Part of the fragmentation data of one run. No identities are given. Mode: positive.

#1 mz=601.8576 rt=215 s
{601.8619, 999}
{599.8808, 145}
{599.3817, 154}
{594.3460, 186}
{593.8481, 371}
{593.3502, 535}
{591.3740, 116}
{590.8646, 131}
{276.1559, 183}
{254.1429, 260}
{221.1401, 179}
{210.1185, 136}
{188.1039, 141}
{177.1118, 371}
{166.0906, 183}
{134.0902, 85}
{133.0868, 576}
{89.0596, 463}

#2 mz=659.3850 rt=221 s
{659.3817, 326}
{656.9076, 132}
{656.8564, 125}
{655.8524, 168}
{276.1614, 122}
{265.1567, 129}
{254.1430, 446}
{221.1372, 250}
{210.1176, 346}
{188.1019, 214}
{177.1114, 369}
{166.0922, 219}
{155.0970, 104}
{144.0803, 149}
{133.0853, 999}
{131.0691, 178}
{89.0593, 629}
{87.0429, 152}

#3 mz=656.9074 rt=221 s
{656.9032, 202}
{655.3551, 501}
{655.3007, 112}
{613.3515, 126}
{353.2192, 105}
{265.1674, 129}
{254.1452, 340}
{232.1301, 275}
{221.1423, 383}
{219.1167, 106}
{210.1163, 294}
{188.1018, 145}
{177.1136, 445}
{144.0751, 145}
{135.1007, 112}
{133.0851, 999}
{89.0592, 758}
{87.0443, 195}

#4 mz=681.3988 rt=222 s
{681.4013, 216}
{678.8652, 232}
{678.3672, 171}
{677.8702, 299}
{309.1928, 127}
{265.1662, 197}
{254.1407, 267}
{243.1553, 232}
{221.1390, 269}
{210.1187, 122}
{188.1009, 277}
{178.1183, 106}
{177.1109, 509}
{144.0757, 123}
{133.0864, 999}
{117.0892, 154}
{89.0608, 929}
{87.0427, 134}

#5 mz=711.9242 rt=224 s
{711.9275, 999}
{709.9545, 228}
{709.4453, 350}
{703.9246, 151}
{703.4205, 265}
{287.1750, 135}
{265.1659, 257}
{221.1389, 548}
{199.1238, 432}
{177.1129, 853}
{175.1049, 188}
{144.0828, 185}
{133.0860, 737}
{124.0817, 188}
{117.0888, 162}
{102.0668, 225}
{90.0648, 185}
{89.0604, 586}

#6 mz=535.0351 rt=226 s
{535.0340, 999}
{533.0334, 58}
{350.9677, 76}
{349.9760, 81}
{348.9746, 256}
{347.9654, 63}
{346.9863, 40}
{319.9874, 46}
{303.9926, 94}
{302.9892, 484}
{301.9848, 93}
{300.9866, 44}
{293.9570, 103}
{201.9634, 78}
{188.0730, 194}
{183.9513, 179}
{144.0814, 42}
{89.0602, 49}

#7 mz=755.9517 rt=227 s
{755.9513, 973}
{753.9697, 342}
{753.4730, 749}
{752.4199, 184}
{747.4699, 219}
{744.9575, 254}
{616.8652, 166}
{587.6461, 175}
{343.1630, 188}
{276.1579, 171}
{221.1411, 280}
{177.1122, 403}
{169.1016, 162}
{167.0852, 188}
{144.0787, 237}
{133.0839, 670}
{89.0605, 999}
{87.0415, 355}

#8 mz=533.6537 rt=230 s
{302.9886, 148}
{265.1623, 139}
{254.1424, 138}
{243.1551, 145}
{232.1309, 100}
{221.1387, 224}
{210.1179, 229}
{199.1266, 220}
{177.1111, 456}
{168.1028, 124}
{166.0945, 218}
{155.0988, 103}
{144.0785, 224}
{133.0867, 854}
{124.0807, 264}
{102.0681, 248}
{89.0597, 999}
{80.0550, 209}

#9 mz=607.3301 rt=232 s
{607.3291, 999}
{605.2980, 38}
{407.2186, 26}
{358.1716, 33}
{327.1616, 36}
{318.1553, 32}
{317.1482, 74}
{303.1548, 26}
{301.1523, 34}
{259.1093, 37}
{257.1239, 36}
{221.1181, 30}
{210.1168, 45}
{181.1081, 29}
{180.1028, 95}
{159.1159, 26}
{133.0871, 40}
{89.0608, 46}

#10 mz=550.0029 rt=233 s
{547.3571, 168}
{279.8380, 80}
{221.1371, 236}
{199.1244, 383}
{190.1202, 164}
{188.1072, 111}
{177.1095, 307}
{168.1090, 189}
{155.0993, 160}
{134.0908, 183}
{133.0848, 999}
{131.0731, 82}
{124.0805, 164}
{111.0735, 101}
{102.0689, 255}
{90.0594, 112}
{89.0603, 833}
{80.0551, 210}

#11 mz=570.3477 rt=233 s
{441.2778, 112}
{265.1727, 114}
{243.1482, 131}
{221.1352, 219}
{210.1167, 300}
{199.1225, 173}
{188.1049, 171}
{178.1139, 137}
{177.1134, 622}
{166.0914, 233}
{155.0993, 260}
{133.0853, 999}
{131.0687, 135}
{124.0780, 117}
{102.0669, 288}
{89.0596, 775}
{87.0466, 145}
{80.0545, 188}

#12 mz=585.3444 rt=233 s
{585.3427, 432}
{578.0134, 180}
{567.3394, 327}
{364.2098, 183}
{333.1944, 180}
{298.1714, 189}
{254.1441, 288}
{221.1393, 225}
{216.1336, 195}
{215.1292, 699}
{199.1283, 204}
{188.1079, 297}
{177.1130, 582}
{175.0944, 189}
{166.0916, 225}
{144.0778, 300}
{133.0853, 999}
{89.0605, 723}

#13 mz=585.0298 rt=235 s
{583.2373, 215}
{579.3283, 212}
{357.6710, 205}
{309.1737, 215}
{265.1632, 267}
{254.1397, 267}
{232.1278, 350}
{221.1386, 496}
{199.1230, 295}
{188.1025, 385}
{177.1090, 677}
{175.0954, 184}
{166.0873, 354}
{133.0847, 888}
{124.0821, 895}
{102.0684, 278}
{89.0592, 999}
{80.0558, 208}

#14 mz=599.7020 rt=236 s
{593.3195, 107}
{349.0370, 114}
{295.1665, 104}
{287.8413, 114}
{265.1679, 185}
{263.1590, 104}
{254.1416, 128}
{188.0996, 140}
{177.1129, 561}
{168.0566, 135}
{166.0893, 142}
{155.0983, 223}
{146.0947, 220}
{133.0867, 999}
{124.0825, 298}
{102.0673, 130}
{89.0599, 312}
{80.0553, 166}

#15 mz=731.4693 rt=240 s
{729.4408, 14}
{728.4084, 15}
{699.4504, 14}
{379.2367, 54}
{378.2360, 237}
{377.2294, 999}
{262.1905, 17}
{261.1812, 31}
{259.1511, 36}
{241.1442, 19}
{215.1296, 112}
{215.0905, 15}
{198.1223, 14}
{197.1165, 22}
{153.0937, 18}
{133.0899, 24}
{115.0763, 16}
{89.0607, 14}

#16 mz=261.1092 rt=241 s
{261.1106, 999}
{221.0930, 90}
{214.0180, 53}
{197.0130, 58}
{179.1674, 45}
{175.9814, 63}
{174.0869, 58}
{129.1005, 48}
{127.0767, 78}
{102.0530, 70}
{86.0354, 85}
{84.9594, 58}
{81.0634, 70}

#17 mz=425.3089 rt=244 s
{423.3231, 309}
{423.1942, 539}
{406.2650, 420}
{365.1606, 523}
{355.2542, 301}
{305.1360, 373}
{265.1675, 285}
{259.1521, 317}
{251.1554, 365}
{245.1574, 317}
{233.1722, 349}
{215.1281, 674}
{177.1144, 436}
{175.1320, 967}
{173.1221, 357}
{133.0886, 594}
{117.0892, 999}
{80.0553, 270}

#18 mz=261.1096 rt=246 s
{261.1101, 999}
{259.1015, 29}
{258.1276, 47}
{242.2108, 22}
{214.2141, 34}
{213.1029, 28}
{199.1115, 41}
{190.9527, 32}
{160.1182, 20}
{148.0597, 24}
{129.0968, 29}
{121.1014, 28}
{120.0664, 36}
{119.0179, 31}
{117.0737, 24}
{105.0700, 27}
{103.0234, 26}
{84.0804, 36}

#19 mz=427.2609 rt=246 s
{427.2608, 999}
{425.2379, 180}
{425.1690, 160}
{407.7439, 75}
{381.1855, 103}
{365.1612, 97}
{333.1277, 65}
{253.1870, 67}
{242.9973, 65}
{227.1228, 81}
{215.1264, 91}
{199.1378, 95}
{197.1201, 75}
{189.0426, 73}
{187.1570, 65}
{187.1187, 77}
{175.1350, 125}
{140.1123, 73}

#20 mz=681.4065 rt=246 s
{681.4047, 999}
{641.9966, 70}
{620.2482, 93}
{610.0026, 68}
{527.6761, 66}
{521.2429, 120}
{490.1040, 77}
{488.6864, 68}
{481.2804, 70}
{375.1826, 68}
{325.1696, 66}
{313.1546, 70}
{298.1674, 72}
{283.1452, 72}
{271.2050, 66}
{177.1062, 95}
{139.1124, 70}
{133.0817, 89}

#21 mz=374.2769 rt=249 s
{374.2731, 74}
{356.2641, 241}
{355.2644, 999}
{338.2543, 110}
{337.2513, 263}
{310.2602, 158}
{309.2599, 207}
{259.1739, 65}
{245.1556, 89}
{215.1790, 181}
{201.1610, 70}
{199.1553, 73}
{177.1275, 86}
{171.1156, 82}
{161.1308, 132}
{147.1155, 142}
{131.0833, 89}
{119.0865, 92}

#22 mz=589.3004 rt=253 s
{589.3065, 999}
{527.1927, 57}
{467.2387, 192}
{466.2346, 651}
{465.2245, 563}
{464.2171, 540}
{447.2263, 54}
{421.2276, 89}
{407.2145, 101}
{406.2139, 176}
{404.2032, 57}
{392.2022, 86}
{348.2077, 153}
{347.1938, 80}
{346.1920, 337}
{334.1807, 57}
{333.1816, 280}
{299.1414, 280}

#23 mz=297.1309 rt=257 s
{297.1311, 999}
{279.2326, 104}
{279.1068, 87}
{273.1001, 114}
{241.1391, 84}
{237.1070, 144}
{221.1134, 97}
{201.2079, 87}
{177.0889, 84}
{173.0916, 87}
{169.1613, 117}
{155.0015, 94}
{145.1017, 90}
{131.0836, 110}
{124.0757, 94}
{120.0809, 90}
{106.0422, 107}
{86.0964, 97}

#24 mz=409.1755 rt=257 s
{409.1766, 422}
{389.2611, 89}
{389.1491, 70}
{371.2641, 231}
{291.1585, 72}
{290.1578, 183}
{289.1560, 519}
{283.2098, 70}
{271.1414, 190}
{251.1357, 72}
{229.1350, 255}
{217.1373, 68}
{199.1459, 119}
{184.1169, 84}
{183.1165, 95}
{172.1022, 74}
{134.0843, 76}
{121.0292, 999}

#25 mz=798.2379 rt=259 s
{795.4971, 232}
{794.4892, 185}
{524.2923, 156}
{397.2420, 150}
{265.1630, 206}
{243.1519, 241}
{221.1349, 306}
{199.1243, 364}
{190.1200, 223}
{188.1034, 173}
{177.1145, 605}
{146.0938, 279}
{144.0763, 167}
{133.0860, 999}
{117.0901, 159}
{113.0607, 188}
{89.0604, 787}
{87.0453, 212}

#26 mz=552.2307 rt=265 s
{530.2134, 671}
{529.2178, 999}
{511.2075, 395}
{493.1949, 347}
{414.2407, 509}
{413.2368, 959}
{395.2245, 578}
{210.1192, 164}
{199.1242, 178}
{188.1036, 236}
{177.1112, 761}
{168.1119, 222}
{146.0950, 273}
{144.0730, 166}
{133.0852, 509}
{124.0797, 333}
{89.0601, 699}
{80.0559, 240}

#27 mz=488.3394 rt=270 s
{488.3350, 999}
{486.3235, 156}
{471.3407, 90}
{470.3328, 117}
{428.3159, 474}
{426.2972, 107}
{423.3319, 107}
{410.3062, 169}
{381.2803, 98}
{357.2785, 830}
{272.2082, 93}
{271.2008, 226}
{195.1391, 166}
{175.1128, 86}
{162.1401, 98}
{161.1335, 232}
{145.1006, 116}
{121.0641, 85}

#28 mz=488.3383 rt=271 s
{488.3341, 999}
{486.3177, 84}
{471.2854, 59}
{470.3253, 56}
{429.3175, 206}
{428.3129, 482}
{426.3042, 81}
{423.3269, 57}
{410.3036, 195}
{381.2825, 211}
{357.2793, 231}
{298.0429, 61}
{297.0513, 60}
{272.2136, 66}
{271.2055, 238}
{213.1643, 57}
{161.1338, 130}
{147.0821, 56}

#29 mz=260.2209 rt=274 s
{260.2211, 135}
{218.2076, 112}
{199.1851, 171}
{198.2097, 105}
{198.1830, 999}
{195.9441, 62}
{186.9055, 105}
{185.1017, 53}
{156.1746, 237}
{148.1253, 89}
{114.9508, 76}
{102.0503, 112}
{90.9155, 56}
{83.0815, 85}
{83.0526, 66}

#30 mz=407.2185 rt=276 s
{407.2130, 999}
{405.1784, 90}
{391.2388, 139}
{383.0923, 96}
{353.2528, 93}
{352.2350, 163}
{352.2143, 113}
{347.1575, 129}
{329.2086, 93}
{315.0859, 90}
{308.0136, 120}
{203.1765, 110}
{190.0847, 93}
{187.1442, 100}
{177.1284, 136}
{158.1234, 93}
{156.0217, 96}
{111.0960, 86}

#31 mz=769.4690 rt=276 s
{386.2390, 305}
{385.2385, 999}
{383.1701, 125}
{368.2291, 348}
{367.2310, 977}
{349.2129, 213}
{331.2066, 107}
{321.2183, 176}
{285.1085, 118}
{241.1565, 125}
{233.1517, 153}
{226.1287, 82}
{189.1245, 80}
{185.0966, 86}
{173.0948, 99}
{171.1200, 99}
{133.0814, 82}
{121.0618, 174}

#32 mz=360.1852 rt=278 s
{360.1871, 999}
{342.2058, 92}
{341.1720, 156}
{325.1725, 78}
{319.0401, 101}
{296.2932, 75}
{294.8524, 81}
{279.2114, 113}
{267.0928, 84}
{212.1600, 75}
{205.0928, 87}
{202.9598, 87}
{180.1262, 78}
{179.1426, 87}
{125.0970, 107}
{122.1037, 84}
{121.1025, 98}
{107.0808, 75}

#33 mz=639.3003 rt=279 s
{639.3009, 999}
{637.2908, 183}
{516.2332, 234}
{431.1807, 341}
{430.1779, 173}
{429.1584, 135}
{353.1463, 114}
{329.1468, 153}
{303.1414, 147}
{302.1522, 153}
{301.1572, 686}
{287.1357, 117}
{285.1270, 163}
{258.1280, 117}
{255.1467, 127}
{229.1318, 127}
{188.0942, 125}
{99.0621, 104}

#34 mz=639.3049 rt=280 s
{639.3071, 999}
{637.3103, 97}
{516.2440, 110}
{431.1808, 170}
{430.1714, 104}
{429.1653, 440}
{413.1562, 127}
{339.1513, 97}
{329.1515, 157}
{328.1542, 117}
{302.1580, 281}
{301.1563, 509}
{285.1332, 124}
{276.1490, 83}
{273.1606, 196}
{253.0779, 104}
{209.1360, 85}
{202.1040, 87}

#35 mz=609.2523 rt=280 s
{609.2515, 999}
{607.0975, 125}
{598.3674, 152}
{549.2342, 240}
{548.2136, 122}
{393.1972, 128}
{386.2712, 135}
{369.2071, 128}
{369.1653, 189}
{359.2264, 118}
{351.2183, 199}
{258.1758, 118}
{177.1103, 149}
{157.1051, 132}
{145.1024, 118}
{143.0828, 122}
{141.0685, 196}
{133.0820, 236}

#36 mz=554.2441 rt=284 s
{552.3265, 304}
{551.2648, 201}
{525.6361, 207}
{515.2896, 190}
{513.2204, 207}
{495.2234, 212}
{489.2191, 184}
{469.2709, 270}
{411.1902, 178}
{259.1481, 235}
{215.1319, 999}
{201.0517, 190}
{188.1023, 212}
{178.1657, 201}
{174.1156, 201}
{133.0894, 287}
{131.0595, 207}
{89.0615, 178}

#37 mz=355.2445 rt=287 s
{353.2438, 760}
{337.2455, 564}
{337.2190, 999}
{303.1780, 500}
{293.1303, 521}
{279.1863, 543}
{253.0914, 651}
{243.1531, 608}
{242.0812, 825}
{237.1334, 500}
{205.1265, 933}
{192.8742, 543}
{171.0534, 521}
{133.0694, 803}
{121.1019, 977}
{118.0744, 738}
{95.0772, 521}
{83.0838, 564}

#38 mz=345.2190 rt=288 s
{345.2167, 999}
{327.2069, 103}
{302.2163, 73}
{285.1937, 270}
{284.2018, 209}
{239.1022, 71}
{219.0781, 121}
{213.0198, 55}
{206.0728, 66}
{187.0872, 68}
{184.0731, 94}
{183.0952, 61}
{182.0660, 56}
{168.0821, 60}
{161.0691, 177}
{161.0497, 58}
{160.0613, 53}
{146.0589, 242}

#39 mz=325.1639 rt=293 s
{325.1622, 999}
{323.2710, 142}
{323.1853, 166}
{323.1394, 93}
{314.1867, 140}
{303.1664, 109}
{265.1413, 260}
{252.1250, 71}
{223.1428, 80}
{209.1319, 73}
{207.1800, 80}
{199.1453, 84}
{194.0927, 93}
{183.1119, 75}
{157.1052, 71}
{121.0969, 84}
{119.0875, 102}
{91.0506, 75}

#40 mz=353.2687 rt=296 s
{353.2703, 999}
{333.2051, 52}
{323.0814, 48}
{321.1783, 56}
{320.2325, 67}
{318.6851, 77}
{291.1819, 48}
{223.1685, 83}
{200.9876, 44}
{149.1311, 50}
{139.1112, 64}
{137.0944, 71}
{133.0994, 60}
{128.0199, 62}
{121.0991, 56}
{115.0344, 52}
{95.0869, 118}
{81.0704, 95}

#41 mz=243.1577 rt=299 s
{243.1575, 176}
{224.1383, 144}
{183.1387, 156}
{182.1593, 66}
{141.1305, 133}
{124.1173, 121}
{123.1163, 999}
{121.1018, 74}
{86.1022, 98}
{85.1002, 129}
{83.0830, 101}
{81.0694, 425}

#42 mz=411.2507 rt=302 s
{411.2503, 999}
{409.2117, 105}
{409.1722, 68}
{391.2840, 68}
{389.7346, 64}
{368.3199, 91}
{349.1605, 87}
{325.1540, 66}
{289.7022, 97}
{267.9811, 68}
{175.1486, 60}
{165.0895, 97}
{157.0690, 76}
{155.1013, 70}
{133.0751, 82}
{124.0774, 62}
{98.9868, 119}
{85.0267, 76}

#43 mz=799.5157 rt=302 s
{797.5286, 74}
{797.3352, 48}
{796.4803, 50}
{795.5110, 64}
{413.2640, 48}
{412.2565, 134}
{412.2234, 101}
{411.2490, 999}
{409.2344, 43}
{390.2768, 79}
{389.2609, 120}
{371.2640, 54}
{335.2379, 58}
{325.2586, 57}
{194.9750, 48}
{157.1031, 72}
{133.0847, 87}
{124.0764, 42}

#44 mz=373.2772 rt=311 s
{373.2719, 715}
{371.2535, 108}
{357.2775, 67}
{356.2681, 358}
{355.2639, 999}
{338.2540, 70}
{337.2547, 177}
{319.2440, 81}
{261.1828, 82}
{227.1798, 84}
{213.1651, 76}
{199.1467, 94}
{171.1155, 73}
{161.1310, 65}
{159.1152, 73}
{147.1186, 105}
{145.0997, 130}
{135.1148, 93}

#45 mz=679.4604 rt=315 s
{679.4593, 999}
{677.4471, 37}
{677.0337, 14}
{559.2664, 28}
{381.2473, 14}
{260.1947, 16}
{223.1958, 14}
{200.1472, 16}
{199.1447, 30}
{147.1208, 14}
{146.0962, 15}
{145.0942, 14}
{143.0872, 23}
{133.0864, 19}
{130.0872, 14}
{129.0681, 13}
{89.0625, 14}
{79.0523, 13}

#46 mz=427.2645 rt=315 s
{427.2595, 167}
{424.1891, 34}
{409.2505, 80}
{408.2421, 173}
{366.2150, 29}
{365.2082, 86}
{287.2448, 39}
{286.2453, 245}
{285.2416, 999}
{285.1985, 28}
{285.1719, 25}
{255.2458, 28}
{254.2468, 150}
{216.0613, 79}
{211.2048, 53}
{155.0132, 51}
{142.0269, 26}
{135.1194, 36}

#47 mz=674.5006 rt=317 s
{674.5012, 999}
{672.4758, 128}
{672.4097, 225}
{671.3904, 308}
{658.4767, 194}
{572.7566, 128}
{557.2992, 128}
{357.1429, 128}
{353.3685, 128}
{315.1926, 128}
{270.1478, 149}
{235.1465, 166}
{199.1398, 204}
{177.1156, 142}
{133.0868, 180}
{117.0909, 321}
{97.1046, 142}
{87.0447, 194}

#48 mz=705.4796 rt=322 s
{415.2865, 62}
{375.2855, 150}
{373.2766, 80}
{359.2886, 86}
{358.2848, 359}
{357.2780, 999}
{355.2597, 151}
{339.2714, 73}
{322.2586, 51}
{247.1680, 52}
{215.1804, 58}
{203.1793, 99}
{189.1669, 73}
{187.1470, 51}
{175.1496, 107}
{175.1123, 82}
{159.1185, 91}
{135.1164, 76}

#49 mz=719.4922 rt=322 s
{415.2877, 113}
{413.2675, 77}
{410.3263, 150}
{405.1587, 68}
{375.2846, 153}
{374.2780, 88}
{373.2816, 173}
{358.2843, 379}
{357.2789, 999}
{356.2654, 85}
{355.2614, 194}
{339.2693, 96}
{247.1707, 84}
{215.1801, 67}
{207.1396, 104}
{185.1343, 67}
{163.1470, 69}
{141.0687, 55}

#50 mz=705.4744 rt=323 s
{405.2341, 53}
{375.2878, 135}
{374.2786, 163}
{373.2729, 422}
{359.2877, 68}
{358.2833, 293}
{357.2786, 999}
{356.2661, 120}
{355.2625, 539}
{346.1979, 53}
{345.2052, 90}
{337.2488, 87}
{285.1797, 86}
{225.1640, 66}
{215.1817, 57}
{213.1670, 50}
{149.1326, 67}
{117.0706, 65}

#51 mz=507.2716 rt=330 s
{507.2689, 999}
{505.2401, 70}
{490.2684, 58}
{433.2310, 59}
{429.3192, 73}
{417.1415, 61}
{416.2265, 63}
{415.2263, 69}
{415.1374, 49}
{339.2982, 85}
{314.2743, 105}
{313.2706, 193}
{269.0500, 64}
{195.0033, 243}
{187.1475, 78}
{187.0294, 48}
{119.0885, 56}
{91.0559, 70}

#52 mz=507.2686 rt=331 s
{507.2732, 999}
{505.3319, 74}
{505.3022, 82}
{489.2406, 69}
{440.1635, 65}
{435.1492, 105}
{433.2315, 84}
{418.1576, 110}
{415.2240, 84}
{389.2436, 70}
{314.2746, 91}
{313.2696, 165}
{269.0402, 117}
{247.2038, 75}
{195.0016, 319}
{188.1656, 74}
{176.9861, 96}
{175.1446, 93}

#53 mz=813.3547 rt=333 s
{813.3478, 999}
{811.3720, 329}
{810.3721, 51}
{809.3684, 56}
{754.3370, 58}
{753.3241, 218}
{751.3640, 96}
{693.3067, 41}
{633.2882, 93}
{573.2549, 63}
{454.2347, 45}
{453.2276, 65}
{423.1866, 39}
{311.1998, 62}
{299.2716, 46}
{251.1758, 72}
{215.1234, 41}
{185.1327, 48}

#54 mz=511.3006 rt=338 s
{509.2868, 28}
{509.2382, 29}
{508.2769, 68}
{493.2945, 44}
{475.2873, 62}
{469.2996, 29}
{449.2530, 31}
{341.2941, 86}
{340.2907, 264}
{339.2887, 999}
{247.0644, 30}
{211.0401, 32}
{155.0120, 48}
{145.1026, 27}
{121.1024, 31}
{110.1032, 31}
{95.0862, 57}
{83.0856, 44}

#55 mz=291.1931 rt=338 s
{291.1972, 792}
{262.8014, 36}
{259.1665, 56}
{252.9213, 38}
{250.1881, 338}
{249.1865, 999}
{239.9348, 35}
{233.1516, 236}
{219.1370, 63}
{217.1205, 37}
{214.9414, 34}
{180.0565, 34}
{174.0945, 37}
{173.1282, 34}
{161.0970, 82}
{149.0950, 33}
{119.0884, 38}
{105.0728, 37}

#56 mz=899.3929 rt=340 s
{899.3900, 999}
{897.4109, 314}
{896.3982, 45}
{842.1823, 54}
{840.3661, 134}
{839.3811, 237}
{820.5953, 55}
{779.3362, 126}
{720.3188, 45}
{397.2667, 49}
{337.2203, 172}
{278.2049, 59}
{259.8236, 49}
{257.1523, 46}
{221.1309, 65}
{197.1319, 47}
{171.1192, 50}
{117.0697, 44}

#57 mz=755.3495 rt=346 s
{755.3518, 999}
{753.4946, 163}
{753.3671, 639}
{751.3735, 117}
{696.3349, 83}
{695.3264, 307}
{693.3456, 272}
{635.2933, 62}
{633.3160, 87}
{515.2564, 132}
{455.2462, 82}
{453.2718, 64}
{395.2187, 64}
{313.2219, 61}
{187.1156, 63}
{173.1329, 59}
{145.1023, 67}
{117.0719, 100}

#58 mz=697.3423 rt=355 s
{697.3466, 999}
{695.3598, 743}
{694.3511, 138}
{638.3198, 209}
{637.3246, 366}
{635.3497, 203}
{577.3115, 107}
{576.3241, 124}
{575.3171, 157}
{516.3055, 94}
{516.2714, 75}
{515.2819, 79}
{457.2543, 86}
{439.2344, 72}
{358.1508, 69}
{145.0982, 71}
{133.0843, 170}
{89.0571, 74}

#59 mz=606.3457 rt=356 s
{604.4131, 422}
{603.4099, 999}
{551.2798, 226}
{529.3055, 671}
{527.3198, 198}
{491.2669, 210}
{489.2766, 320}
{469.2806, 322}
{429.2632, 190}
{409.2561, 241}
{349.2355, 267}
{289.2144, 320}
{229.1949, 534}
{187.1475, 179}
{173.1316, 202}
{147.1196, 263}
{133.1008, 324}
{119.0840, 226}

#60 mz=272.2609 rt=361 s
{272.2575, 859}
{254.2527, 74}
{235.1079, 36}
{231.2484, 246}
{230.2489, 999}
{215.1795, 44}
{212.2377, 47}
{201.1597, 46}
{177.1694, 35}
{172.1239, 31}
{172.0831, 34}
{161.1344, 34}
{159.1212, 40}
{147.1152, 82}
{133.1040, 40}
{121.1017, 57}
{107.0809, 31}
{95.0872, 41}

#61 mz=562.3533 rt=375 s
{495.2547, 227}
{451.2309, 199}
{333.2190, 285}
{291.2332, 331}
{289.1891, 227}
{254.1383, 171}
{247.2083, 359}
{221.1402, 206}
{210.1161, 311}
{188.1002, 176}
{177.1131, 413}
{165.0922, 319}
{133.0865, 817}
{127.1486, 237}
{121.0643, 274}
{89.0592, 999}
{87.0436, 190}
{85.1017, 224}

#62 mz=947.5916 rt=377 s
{947.5920, 999}
{945.6411, 8}
{944.6457, 38}
{944.5809, 11}
{943.6364, 74}
{943.5614, 7}
{885.4492, 8}
{862.4856, 7}
{861.4832, 25}
{611.3296, 8}
{291.2306, 15}
{287.1467, 7}
{271.1508, 8}
{248.2068, 8}
{247.2048, 16}
{177.1103, 11}
{133.0851, 24}
{87.0447, 12}

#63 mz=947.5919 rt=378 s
{947.5913, 999}
{945.6538, 9}
{944.6318, 23}
{943.6415, 78}
{862.4851, 19}
{861.4861, 19}
{713.3944, 7}
{595.3253, 7}
{523.2787, 10}
{479.2459, 7}
{291.2258, 9}
{248.2107, 10}
{247.2031, 16}
{203.1398, 8}
{177.1112, 20}
{170.0891, 7}
{133.0870, 17}
{89.0598, 10}

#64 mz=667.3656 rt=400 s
{667.3672, 999}
{665.4675, 44}
{665.3862, 499}
{664.4639, 288}
{664.3802, 56}
{663.4607, 95}
{608.3501, 109}
{607.3486, 252}
{606.3661, 36}
{605.3614, 88}
{547.3242, 140}
{545.3506, 40}
{488.3067, 45}
{485.3206, 46}
{427.2838, 57}
{175.1462, 39}
{147.1179, 70}
{87.0433, 48}

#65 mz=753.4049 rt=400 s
{753.4037, 999}
{751.5165, 143}
{751.4240, 314}
{750.4150, 66}
{749.4209, 26}
{694.3820, 86}
{693.3872, 202}
{691.4090, 35}
{633.3574, 99}
{631.3832, 47}
{574.3593, 28}
{573.3396, 58}
{513.3220, 53}
{453.3034, 51}
{393.2773, 35}
{157.1234, 33}
{135.1204, 28}
{121.1002, 31}

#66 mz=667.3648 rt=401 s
{667.3688, 999}
{665.4591, 104}
{665.3856, 615}
{664.4686, 225}
{664.3729, 85}
{663.4685, 127}
{608.3486, 77}
{607.3466, 375}
{606.3706, 59}
{605.3621, 116}
{547.3297, 202}
{545.3429, 76}
{487.2992, 173}
{428.2896, 96}
{427.2805, 60}
{425.3000, 100}
{325.2694, 58}
{187.1469, 58}

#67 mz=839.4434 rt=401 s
{839.4408, 999}
{837.4567, 381}
{836.4497, 106}
{835.4366, 119}
{781.4379, 46}
{780.4246, 110}
{779.4178, 137}
{778.4476, 57}
{777.4411, 104}
{719.4055, 96}
{717.4261, 44}
{659.3741, 79}
{600.3639, 56}
{599.3524, 83}
{597.3736, 51}
{540.3421, 43}
{539.3320, 101}
{133.0871, 43}

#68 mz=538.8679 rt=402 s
{538.8622, 999}
{536.3326, 231}
{531.8683, 221}
{530.8586, 416}
{530.3554, 771}
{527.8851, 335}
{439.2593, 627}
{428.2655, 282}
{254.1440, 268}
{210.1191, 402}
{199.1267, 268}
{188.1037, 201}
{177.1111, 634}
{146.0934, 181}
{133.0849, 724}
{97.0654, 205}
{89.0587, 939}
{85.1008, 225}

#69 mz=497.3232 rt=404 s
{497.3223, 999}
{495.2924, 703}
{494.3139, 44}
{486.3312, 51}
{435.2688, 134}
{395.2258, 79}
{377.2127, 38}
{375.2497, 96}
{279.2065, 37}
{221.1411, 42}
{188.1038, 62}
{177.1115, 84}
{144.0761, 46}
{133.0852, 148}
{121.1004, 35}
{89.0601, 218}
{87.0450, 37}
{85.1006, 57}

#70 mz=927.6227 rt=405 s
{927.6232, 999}
{925.6978, 17}
{925.4752, 268}
{924.6713, 33}
{924.4968, 40}
{923.6769, 59}
{923.4957, 66}
{866.4482, 22}
{865.4564, 39}
{863.4799, 12}
{806.4488, 21}
{805.4320, 17}
{745.4241, 20}
{686.4023, 12}
{685.3968, 23}
{625.3727, 14}
{565.3457, 20}
{133.0840, 26}

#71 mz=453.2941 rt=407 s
{453.2943, 999}
{442.3035, 33}
{351.2034, 49}
{329.1888, 27}
{271.2580, 20}
{221.1389, 60}
{210.1143, 29}
{199.1334, 43}
{188.1002, 62}
{183.2110, 19}
{177.1112, 84}
{166.0895, 38}
{144.0754, 29}
{133.0876, 151}
{124.0792, 24}
{90.0624, 25}
{89.0599, 154}
{85.1007, 30}

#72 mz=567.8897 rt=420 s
{565.4019, 438}
{565.3809, 377}
{565.3389, 438}
{557.3925, 350}
{553.3881, 368}
{505.3173, 350}
{330.2491, 552}
{289.1677, 464}
{276.1550, 526}
{232.1296, 447}
{210.1159, 420}
{186.1088, 359}
{180.1490, 438}
{177.1140, 999}
{161.1279, 438}
{133.0865, 815}
{117.0913, 456}
{80.0556, 368}

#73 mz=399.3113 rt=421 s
{399.3090, 999}
{397.3608, 83}
{397.3104, 66}
{336.2861, 81}
{305.1599, 83}
{279.2303, 128}
{270.2001, 59}
{269.1815, 97}
{238.1606, 76}
{161.1303, 69}
{160.1221, 66}
{157.1009, 66}
{133.1065, 74}
{132.0947, 76}
{131.0869, 74}
{115.0534, 69}
{95.0883, 71}
{81.0700, 81}

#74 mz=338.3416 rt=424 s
{338.3399, 999}
{336.2444, 95}
{321.3114, 245}
{293.2740, 92}
{286.8671, 97}
{254.2875, 81}
{253.1559, 95}
{240.2455, 72}
{240.0300, 78}
{170.1480, 81}
{149.1336, 281}
{135.1186, 147}
{114.0919, 97}
{109.1029, 103}
{102.0681, 97}
{100.0759, 78}
{97.0641, 83}
{87.0421, 78}

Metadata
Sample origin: Homo sapiens
Acquired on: maXis impact HD
Preparation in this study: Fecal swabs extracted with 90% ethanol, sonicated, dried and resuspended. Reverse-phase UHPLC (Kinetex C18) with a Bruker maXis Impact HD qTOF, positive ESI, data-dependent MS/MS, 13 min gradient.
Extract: 90% ethanol-water
Material: stool (fecal swab)
Method: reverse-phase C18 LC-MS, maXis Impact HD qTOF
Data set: American Gut Phase 1 - Metabolomics
